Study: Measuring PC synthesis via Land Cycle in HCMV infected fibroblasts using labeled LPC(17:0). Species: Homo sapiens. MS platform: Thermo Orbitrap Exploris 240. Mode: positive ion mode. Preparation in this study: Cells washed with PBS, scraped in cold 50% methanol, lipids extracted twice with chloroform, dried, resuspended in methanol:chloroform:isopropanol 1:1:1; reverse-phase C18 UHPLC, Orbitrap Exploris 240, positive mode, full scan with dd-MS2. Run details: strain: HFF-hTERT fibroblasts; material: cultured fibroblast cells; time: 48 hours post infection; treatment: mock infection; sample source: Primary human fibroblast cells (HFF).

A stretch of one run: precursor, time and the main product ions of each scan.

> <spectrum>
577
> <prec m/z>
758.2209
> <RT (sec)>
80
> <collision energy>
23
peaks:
149.0454 ... 17
161.8370 ... 6
167.0556 ... 8
221.0850 ... 17
225.0435 ... 10
228.9605 ... 6
239.0954 ... 20
271.7473 ... 5
281.0508 ... 52
295.1030 ... 8
299.0615 ... 100
341.0192 ... 15
355.0699 ... 43
359.0280 ... 34
415.0371 ... 45
429.0889 ... 62
503.1072 ... 52
618.9453 ... 6

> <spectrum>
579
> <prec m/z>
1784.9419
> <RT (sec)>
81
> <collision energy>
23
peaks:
177.2316 ... 86
393.2278 ... 93
460.0538 ... 84
481.5437 ... 88
601.0930 ... 94
707.6923 ... 91
1176.5996 ... 100

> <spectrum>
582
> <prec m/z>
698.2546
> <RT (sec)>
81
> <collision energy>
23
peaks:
80.9479 ... 49
109.8627 ... 46
228.9677 ... 100
265.7616 ... 43

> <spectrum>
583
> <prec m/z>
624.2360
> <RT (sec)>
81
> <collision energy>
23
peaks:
109.0289 ... 75
128.9382 ... 87
209.2562 ... 81
227.0253 ... 75
228.9645 ... 100
307.8337 ... 74
426.0037 ... 82

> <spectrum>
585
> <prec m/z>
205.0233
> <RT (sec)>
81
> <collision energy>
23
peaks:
88.9782 ... 15
205.0232 ... 100

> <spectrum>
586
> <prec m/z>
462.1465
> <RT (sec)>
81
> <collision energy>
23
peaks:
61.0616 ... 81
81.9204 ... 80
151.9486 ... 84
183.8269 ... 73
183.8863 ... 77
228.9603 ... 100
268.1720 ... 98
274.7771 ... 77
322.9283 ... 74
458.9361 ... 73

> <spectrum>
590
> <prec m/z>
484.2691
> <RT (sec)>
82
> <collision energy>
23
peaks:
74.0670 ... 23
101.9429 ... 22
149.0350 ... 24
187.9638 ... 22
202.0890 ... 43
377.0324 ... 23
484.2759 ... 100

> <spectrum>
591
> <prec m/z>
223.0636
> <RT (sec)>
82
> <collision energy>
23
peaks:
64.0033 ... 16
76.0781 ... 14
223.0637 ... 100

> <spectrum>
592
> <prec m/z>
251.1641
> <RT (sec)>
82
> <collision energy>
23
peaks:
135.0804 ... 52
251.1630 ... 100

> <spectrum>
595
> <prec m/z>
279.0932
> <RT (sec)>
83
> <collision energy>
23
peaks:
54.0780 ... 5
118.9366 ... 5
173.0051 ... 6
246.9474 ... 4
279.0933 ... 100

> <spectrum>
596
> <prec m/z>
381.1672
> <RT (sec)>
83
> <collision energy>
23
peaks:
55.9827 ... 4
155.8170 ... 5
196.7822 ... 5
202.0889 ... 11
311.1406 ... 5
381.1671 ... 100

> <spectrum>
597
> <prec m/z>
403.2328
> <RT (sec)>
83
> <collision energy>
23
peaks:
56.8988 ... 55
80.9481 ... 57
134.9230 ... 54
202.0656 ... 100
286.8443 ... 58
366.0584 ... 52

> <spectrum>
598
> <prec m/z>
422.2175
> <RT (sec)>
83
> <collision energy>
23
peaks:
57.0196 ... 54
68.0162 ... 47
134.9766 ... 57
202.0889 ... 100
228.9702 ... 70
292.2309 ... 51

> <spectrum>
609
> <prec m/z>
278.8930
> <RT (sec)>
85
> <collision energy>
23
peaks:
201.1649 ... 71
220.2386 ... 92
228.9588 ... 94
228.9714 ... 100
230.8511 ... 71
266.3358 ... 65

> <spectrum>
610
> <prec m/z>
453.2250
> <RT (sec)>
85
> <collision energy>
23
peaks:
71.9343 ... 21
195.8839 ... 19
449.0058 ... 23
453.2238 ... 100

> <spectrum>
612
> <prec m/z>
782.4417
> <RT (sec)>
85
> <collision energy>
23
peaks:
82.9449 ... 3
122.1121 ... 2
196.8655 ... 5
198.8626 ... 10
228.9570 ... 4
228.9719 ... 4
254.8231 ... 20
256.8205 ... 28
258.8174 ... 11
312.7827 ... 11
314.7787 ... 18
316.7765 ... 11
318.7734 ... 3
370.7402 ... 11
372.7383 ... 29
374.7349 ... 25
376.7318 ... 4
428.6998 ... 16
430.6964 ... 81
432.6933 ... 100
434.6901 ... 28
486.6596 ... 3
488.6555 ... 45
490.6519 ... 80
546.6143 ... 32
548.6108 ... 80
550.6071 ... 48
599.0541 ... 3
604.5737 ... 5
606.5693 ... 28
608.5660 ... 29
664.5286 ... 9
666.5256 ... 8
705.0866 ... 2

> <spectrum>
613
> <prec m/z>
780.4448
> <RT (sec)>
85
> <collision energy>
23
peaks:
82.9451 ... 4
196.8645 ... 11
198.8625 ... 7
202.0889 ... 4
228.9583 ... 4
228.9724 ... 5
254.8238 ... 22
256.8210 ... 22
257.1874 ... 2
258.8180 ... 4
312.7816 ... 12
314.7799 ... 18
316.7762 ... 4
370.7415 ... 15
372.7379 ... 38
374.7361 ... 12
426.6774 ... 3
428.6678 ... 3
428.7007 ... 32
430.6967 ... 100
432.6933 ... 48
462.4156 ... 2
486.6589 ... 17
488.6554 ... 69
490.6525 ... 52
544.6164 ... 6
546.6143 ... 58
548.6108 ... 56
602.5768 ... 3
604.5722 ... 19
606.5688 ... 27
662.5308 ... 4
664.5287 ... 9
740.0845 ... 3

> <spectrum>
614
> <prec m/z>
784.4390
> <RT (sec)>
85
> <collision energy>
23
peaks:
82.9449 ... 7
89.0152 ... 2
133.0673 ... 2
196.8647 ... 7
198.8629 ... 8
200.8604 ... 3
202.0888 ... 5
228.9689 ... 4
254.8245 ... 7
256.8205 ... 32
258.8179 ... 15
260.8152 ... 4
312.7828 ... 3
314.7787 ... 13
316.7761 ... 16
372.7378 ... 26
374.7346 ... 32
376.7314 ... 14
428.7012 ... 6
430.6965 ... 43
432.6933 ... 100
434.6906 ... 66
436.6876 ... 13
486.0724 ... 3
488.6546 ... 20
490.6520 ... 56
546.6135 ... 8
548.6102 ... 46
550.6080 ... 69
552.6039 ... 30
606.5676 ... 18
608.5659 ... 32
610.5644 ... 16
615.5317 ... 3
666.5242 ... 8
668.5226 ... 7

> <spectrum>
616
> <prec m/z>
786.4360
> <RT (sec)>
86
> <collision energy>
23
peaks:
82.9450 ... 7
163.2067 ... 4
163.8514 ... 4
198.8628 ... 10
200.8592 ... 7
203.8759 ... 4
250.9601 ... 4
256.8209 ... 25
258.8171 ... 21
259.8549 ... 4
314.7789 ... 5
316.7773 ... 16
318.7736 ... 11
372.7377 ... 9
374.7349 ... 32
376.7322 ... 23
378.7291 ... 6
390.7990 ... 5
430.6965 ... 20
432.6933 ... 85
432.7303 ... 5
434.6901 ... 100
436.6871 ... 38
488.6529 ... 7
490.6515 ... 36
548.0175 ... 4
548.6109 ... 11
550.6075 ... 57
552.6052 ... 61
554.6001 ... 10
575.0861 ... 4
608.5663 ... 18
610.5607 ... 26
612.5612 ... 15
668.5204 ... 8
670.5186 ... 9

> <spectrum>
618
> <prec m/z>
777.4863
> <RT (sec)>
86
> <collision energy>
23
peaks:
228.9683 ... 63
254.8242 ... 27
428.7007 ... 68
430.6971 ... 77
470.7501 ... 22
486.6557 ... 31
488.6550 ... 82
544.6198 ... 47
546.6128 ... 100
560.0331 ... 20
604.5728 ... 40
670.0938 ... 22
765.3668 ... 21

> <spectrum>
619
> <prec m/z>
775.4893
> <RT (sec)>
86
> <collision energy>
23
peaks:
228.9593 ... 100
228.9729 ... 82
319.3633 ... 40
383.3649 ... 45
428.6992 ... 100
474.5080 ... 40
488.8743 ... 45
544.6127 ... 61
563.8399 ... 44
619.5638 ... 45
756.1765 ... 59

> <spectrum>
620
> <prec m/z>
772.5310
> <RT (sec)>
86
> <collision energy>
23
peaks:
80.9482 ... 30
81.0689 ... 29
135.9524 ... 32
228.9653 ... 100
248.9532 ... 27
289.1752 ... 31
387.0739 ... 29
422.6845 ... 38
424.6813 ... 45
500.0894 ... 30
540.5981 ... 37

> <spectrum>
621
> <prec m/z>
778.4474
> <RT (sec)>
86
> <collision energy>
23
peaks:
196.8650 ... 15
198.8630 ... 5
228.9618 ... 10
228.9757 ... 4
254.8235 ... 40
256.8212 ... 13
312.7823 ... 21
314.7793 ... 18
370.7408 ... 34
372.7381 ... 31
374.1497 ... 4
426.6772 ... 10
428.6722 ... 4
428.6996 ... 98
430.6965 ... 100
486.6592 ... 52
488.6553 ... 93
544.6173 ... 49
546.6140 ... 93
602.5755 ... 14
604.5721 ... 46
644.5602 ... 4
662.5309 ... 9
678.6634 ... 3
715.4009 ... 4

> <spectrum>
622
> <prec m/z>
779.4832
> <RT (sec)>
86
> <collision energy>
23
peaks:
82.9450 ... 15
111.0130 ... 9
138.9075 ... 10
146.8168 ... 10
195.0208 ... 10
196.8656 ... 16
243.0696 ... 12
254.8241 ... 16
256.8210 ... 22
314.7798 ... 17
370.7415 ... 16
372.7391 ... 35
373.2011 ... 10
374.7368 ... 11
428.7011 ... 34
430.6973 ... 100
432.6937 ... 48
444.1746 ... 10
482.0765 ... 10
486.6568 ... 13
488.6556 ... 48
490.6523 ... 32
519.4131 ... 10
546.6150 ... 41
548.6127 ... 49
558.4536 ... 10
592.9229 ... 9
606.5685 ... 20
670.4669 ... 10
684.6121 ... 10

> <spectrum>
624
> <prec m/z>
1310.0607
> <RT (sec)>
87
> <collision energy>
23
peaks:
228.9616 ... 3
664.5269 ... 3
666.5259 ... 4
668.5204 ... 4
778.4445 ... 7
780.4434 ... 39
782.4408 ... 92
784.4379 ... 100
786.4351 ... 48
788.4321 ... 9
956.3104 ... 7
958.3141 ... 15
960.3121 ... 13
962.3063 ... 5
1014.2687 ... 2
1016.2697 ... 2
1018.2698 ... 3

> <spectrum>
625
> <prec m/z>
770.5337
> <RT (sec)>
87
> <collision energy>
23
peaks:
146.0225 ... 34
227.1540 ... 28
228.9653 ... 100
288.8598 ... 35
298.7124 ... 26
420.0180 ... 25
452.2857 ... 25

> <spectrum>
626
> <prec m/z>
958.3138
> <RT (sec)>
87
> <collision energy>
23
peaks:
119.9688 ... 8
138.9067 ... 8
228.9661 ... 20
254.8237 ... 7
256.8209 ... 17
325.0533 ... 7
335.8675 ... 6
372.7403 ... 9
374.7355 ... 17
430.6978 ... 36
432.6931 ... 39
434.6914 ... 15
486.6566 ... 6
488.6555 ... 21
490.6523 ... 52
546.6147 ... 54
548.6108 ... 99
550.6077 ... 79
552.6032 ... 12
604.5736 ... 14
606.5692 ... 47
608.5640 ... 50
610.5621 ... 15
662.5289 ... 10
664.5259 ... 77
666.5241 ... 100
668.5247 ... 45
722.4879 ... 12
724.4851 ... 39
726.4809 ... 11
780.4472 ... 15
782.4409 ... 46
784.4381 ... 33

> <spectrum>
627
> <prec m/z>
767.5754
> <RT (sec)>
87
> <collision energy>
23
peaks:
105.0467 ... 19
188.9200 ... 21
228.9703 ... 100
637.4631 ... 20

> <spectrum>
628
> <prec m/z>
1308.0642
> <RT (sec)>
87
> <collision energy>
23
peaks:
664.5284 ... 3
666.5231 ... 3
722.4853 ... 2
778.4464 ... 16
780.4436 ... 65
782.4407 ... 100
784.4377 ... 58
786.4345 ... 17
954.3211 ... 4
956.3166 ... 11
958.3130 ... 15
960.3124 ... 7
1014.2729 ... 3
1016.2697 ... 4

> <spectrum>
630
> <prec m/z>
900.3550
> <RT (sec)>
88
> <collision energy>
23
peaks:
150.8671 ... 18
173.8207 ... 17
182.0751 ... 19
202.0658 ... 28
228.9641 ... 73
254.8238 ... 18
256.8215 ... 25
265.9759 ... 16
430.6992 ... 38
432.6927 ... 52
487.8914 ... 18
488.6585 ... 22
490.6536 ... 47
492.6509 ... 27
522.5527 ... 19
546.6154 ... 52
548.6133 ... 100
550.6086 ... 72
606.5682 ... 30
608.5685 ... 46
624.6157 ... 18
666.5255 ... 53
668.5206 ... 35
746.4797 ... 19
780.4468 ... 26
782.4417 ... 44
784.4418 ... 54

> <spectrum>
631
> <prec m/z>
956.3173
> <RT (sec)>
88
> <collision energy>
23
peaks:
106.0177 ... 5
196.8658 ... 7
198.8623 ... 11
228.9629 ... 28
254.8240 ... 9
256.8210 ... 20
356.0793 ... 6
372.7377 ... 11
374.7365 ... 6
428.7010 ... 12
430.6970 ... 38
432.6945 ... 25
439.7510 ... 6
486.6588 ... 8
488.6557 ... 33
490.6525 ... 38
544.6182 ... 12
546.6138 ... 60
548.6110 ... 76
550.6069 ... 26
604.5709 ... 34
606.5688 ... 53
607.8632 ... 5
608.5668 ... 24
660.5303 ... 6
662.5318 ... 37
664.5273 ... 100
666.5255 ... 50
722.4851 ... 21
724.4799 ... 16
778.4485 ... 8
780.4424 ... 32
782.4440 ... 35
807.7124 ... 5

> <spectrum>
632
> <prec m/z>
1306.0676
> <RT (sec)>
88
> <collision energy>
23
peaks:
662.5308 ... 4
664.5264 ... 6
666.5243 ... 4
722.4844 ... 2
776.4496 ... 4
778.4467 ... 40
780.4437 ... 100
782.4407 ... 97
784.4376 ... 34
786.4399 ... 5
788.4337 ... 4
898.3533 ... 2
952.3230 ... 2
954.3221 ... 10
956.3161 ... 19
958.3145 ... 10
1014.2765 ... 4
1016.2730 ... 4

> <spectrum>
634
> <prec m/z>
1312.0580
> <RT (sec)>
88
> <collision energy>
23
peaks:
664.5288 ... 2
666.5251 ... 5
668.5206 ... 3
778.4503 ... 3
780.4443 ... 18
782.4408 ... 61
784.4375 ... 100
786.4343 ... 74
788.4322 ... 25
790.4290 ... 3
958.3140 ... 10
960.3099 ... 12
962.3111 ... 13
1018.2681 ... 3
1020.2650 ... 6

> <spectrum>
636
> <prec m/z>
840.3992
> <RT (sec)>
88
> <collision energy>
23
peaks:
126.0318 ... 22
140.9038 ... 25
196.8655 ... 25
227.2142 ... 18
228.9682 ... 69
256.8206 ... 44
372.7379 ... 26
377.3441 ... 23
430.6963 ... 54
432.6958 ... 27
488.6562 ... 43
490.6533 ... 45
546.6144 ... 23
548.6114 ... 86
550.6099 ... 46
606.5693 ... 24
664.5286 ... 26
739.6340 ... 20
780.4456 ... 78
782.4428 ... 100
784.4358 ... 95

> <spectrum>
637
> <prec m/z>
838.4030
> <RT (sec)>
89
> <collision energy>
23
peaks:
138.9064 ... 27
196.8655 ... 22
202.0658 ... 43
228.9636 ... 54
254.8246 ... 66
256.8216 ... 29
428.7016 ... 33
430.6967 ... 78
432.6938 ... 48
488.6549 ... 85
546.6144 ... 81
548.6116 ... 71
549.0955 ... 22
604.5721 ... 39
664.5255 ... 44
778.4477 ... 75
780.4468 ... 100
782.4401 ... 32
801.3966 ... 24

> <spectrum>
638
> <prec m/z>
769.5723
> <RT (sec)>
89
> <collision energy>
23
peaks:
113.8872 ... 49
228.9634 ... 100
276.2648 ... 47
325.8192 ... 42
340.1257 ... 45
681.4211 ... 40

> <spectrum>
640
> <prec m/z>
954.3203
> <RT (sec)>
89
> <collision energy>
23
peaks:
248.1894 ... 8
254.1500 ... 9
254.8246 ... 13
256.8202 ... 13
372.7381 ... 16
428.7005 ... 23
430.6960 ... 51
432.6913 ... 14
486.6589 ... 28
488.6550 ... 32
490.6531 ... 19
542.5911 ... 9
544.6193 ... 41
546.6143 ... 99
548.6101 ... 63
602.5730 ... 13
604.5732 ... 65
606.5690 ... 45
660.5340 ... 16
662.5312 ... 62
664.5258 ... 100
720.4895 ... 16
722.4854 ... 26
778.4513 ... 19
780.4429 ... 55

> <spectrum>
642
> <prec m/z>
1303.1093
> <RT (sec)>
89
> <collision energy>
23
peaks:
171.0445 ... 3
202.1207 ... 3
228.9594 ... 7
256.8206 ... 3
452.3893 ... 3
457.1573 ... 3
776.4457 ... 9
778.4473 ... 41
780.4437 ... 95
782.4407 ... 100
784.4380 ... 52
786.4339 ... 15
788.4354 ... 4
954.3177 ... 12
956.3143 ... 19
958.3176 ... 12
960.3088 ... 9
1014.2776 ... 7

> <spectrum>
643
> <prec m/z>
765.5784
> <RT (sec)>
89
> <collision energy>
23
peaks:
87.8814 ... 41
183.8266 ... 36
228.9700 ... 100
399.9321 ... 44
481.4278 ... 43
509.7018 ... 46
515.8676 ... 49

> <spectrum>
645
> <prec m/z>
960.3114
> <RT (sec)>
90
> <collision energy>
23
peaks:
103.0260 ... 6
108.0734 ... 7
174.9687 ... 7
202.0890 ... 12
228.9655 ... 36
254.8243 ... 10
256.8216 ... 17
298.9356 ... 7
316.7764 ... 9
372.7389 ... 10
374.7339 ... 8
430.6980 ... 17
432.6936 ... 44
434.6900 ... 31
456.7823 ... 7
488.6534 ... 9
490.6512 ... 41
546.6151 ... 10
548.6103 ... 59
550.6069 ... 77
552.6044 ... 54
554.6058 ... 11
604.5746 ... 7
606.5701 ... 26
608.5661 ... 58
610.5626 ... 42
662.5286 ... 9
664.5282 ... 29
666.5251 ... 85
668.5216 ... 100
670.5207 ... 24
724.4802 ... 12
726.4808 ... 24
728.4755 ... 11
784.4391 ... 38
786.4346 ... 17
